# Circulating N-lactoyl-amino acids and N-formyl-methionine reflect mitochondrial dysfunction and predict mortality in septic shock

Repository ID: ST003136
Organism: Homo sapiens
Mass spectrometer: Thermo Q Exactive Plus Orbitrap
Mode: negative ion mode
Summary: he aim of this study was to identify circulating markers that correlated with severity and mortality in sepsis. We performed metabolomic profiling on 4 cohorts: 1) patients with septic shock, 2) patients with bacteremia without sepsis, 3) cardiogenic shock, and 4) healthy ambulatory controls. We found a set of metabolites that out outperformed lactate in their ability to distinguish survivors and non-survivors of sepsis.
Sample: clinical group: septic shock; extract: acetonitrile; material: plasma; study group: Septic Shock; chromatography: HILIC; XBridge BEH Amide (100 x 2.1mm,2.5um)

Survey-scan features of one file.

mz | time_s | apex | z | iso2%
178.087 | 87 | 1.2e6 | - | -
487.099 | 87 | 1.0e6 | - | -
73.030 | 87 | 9.8e5 | - | -
583.256 | 87 | 9.6e5 | 1 | -
291.125 | 87 | 9.3e5 | 2 | -
316.739 | 87 | 7.4e5 | - | -
253.065 | 87 | 6.6e5 | - | -
246.992 | 87 | 5.9e5 | - | -
225.060 | 87 | 4.4e5 | - | -
431.317 | 87 | 4.0e5 | - | -
222.158 | 87 | 3.3e5 | - | -
409.260 | 87 | 3.3e5 | - | -
242.013 | 87 | 3.3e5 | - | -
126.953 | 87 | 3.1e5 | - | -
225.070 | 87 | 3.0e5 | - | -
318.737 | 87 | 2.8e5 | - | -
595.495 | 87 | 2.6e5 | - | -
321.243 | 87 | 2.5e5 | - | -
231.052 | 87 | 2.5e5 | - | -
338.270 | 87 | 1.9e5 | - | -
235.134 | 87 | 1.9e5 | - | -
473.364 | 87 | 1.9e5 | - | -
255.197 | 87 | 1.7e5 | - | -
410.049 | 87 | 1.5e5 | - | -
79.957 | 87 | 1.3e5 | - | -
232.059 | 88 | 1.2e6 | 2 | -
134.895 | 88 | 1.0e6 | - | -
433.223 | 88 | 7.8e5 | 1 | -
376.097 | 88 | 6.2e5 | 1 | -
149.133 | 88 | 4.7e5 | - | -
142.051 | 88 | 4.1e5 | - | -
178.992 | 88 | 3.8e5 | - | -
389.197 | 88 | 3.4e5 | - | -
126.017 | 88 | 2.7e5 | - | -
243.077 | 88 | 2.1e5 | - | -
313.119 | 88 | 2.0e5 | - | -
327.160 | 88 | 1.9e5 | - | -
285.243 | 88 | 1.8e5 | - | -
417.192 | 88 | 1.5e5 | - | -
145.049 | 88 | 1.4e5 | - | -
114.936 | 88 | 1.4e5 | - | -
239.060 | 88 | 1.4e5 | - | -
894.621 | 88 | 1.3e5 | - | -
130.066 | 88 | 1.2e5 | - | -
219.139 | 88 | 1.1e5 | - | -
868.607 | 90 | 1.2e6 | 1 | 16
866.591 | 90 | 1.2e6 | 1 | -
260.023 | 90 | 9.9e5 | - | -
181.992 | 90 | 5.1e5 | - | -
331.191 | 90 | 3.6e5 | - | -
223.098 | 90 | 3.6e5 | - | -
282.208 | 90 | 3.3e5 | - | -
291.197 | 90 | 3.1e5 | - | -
838.560 | 90 | 2.9e5 | 1 | -
265.181 | 90 | 2.6e5 | - | -
309.171 | 90 | 2.5e5 | - | -
852.613 | 90 | 2.3e5 | - | -
205.123 | 90 | 2.1e5 | - | -
192.070 | 90 | 2.1e5 | - | -
252.091 | 90 | 1.7e5 | - | -
254.574 | 90 | 1.6e5 | - | -
93.400 | 90 | 1.5e5 | - | -
312.254 | 90 | 1.2e5 | - | -
140.035 | 90 | 1.0e5 | - | -
849.577 | 90 | 1.0e5 | - | -
157.087 | 91 | 9.9e5 | - | -
246.171 | 91 | 7.1e5 | - | -
236.105 | 91 | 5.9e5 | - | -
173.072 | 91 | 5.7e5 | - | -
823.561 | 91 | 5.0e5 | 1 | -
445.332 | 91 | 4.7e5 | 1 | -
499.234 | 91 | 4.3e5 | - | -
593.479 | 91 | 3.5e5 | - | -
329.176 | 91 | 2.9e5 | - | -
825.576 | 91 | 2.8e5 | - | -
404.208 | 91 | 2.7e5 | - | -
306.192 | 91 | 2.6e5 | - | -
402.192 | 91 | 2.1e5 | - | -
162.020 | 91 | 2.0e5 | - | -
219.114 | 91 | 2.0e5 | - | -
851.593 | 91 | 1.6e5 | - | -
573.241 | 91 | 1.2e5 | - | -
238.921 | 91 | 9.9e4 | - | -
596.498 | 91 | 8.6e4 | - | -
844.607 | 92 | 1.0e6 | 1 | 15
764.523 | 92 | 8.7e5 | 1 | -
497.218 | 92 | 5.8e5 | - | -
135.056 | 92 | 3.9e5 | - | -
748.528 | 92 | 3.9e5 | - | -
722.513 | 92 | 3.4e5 | - | -
814.560 | 92 | 3.3e5 | 1 | -
750.544 | 92 | 2.7e5 | 1 | -
746.513 | 92 | 2.5e5 | 1 | -
788.521 | 92 | 1.7e5 | - | -
827.594 | 92 | 1.7e5 | - | -
591.463 | 92 | 1.5e5 | - | -
774.546 | 92 | 1.3e5 | - | -
343.191 | 92 | 1.2e5 | - | -
90.845 | 92 | 1.1e5 | - | -
830.591 | 92 | 1.1e5 | - | -
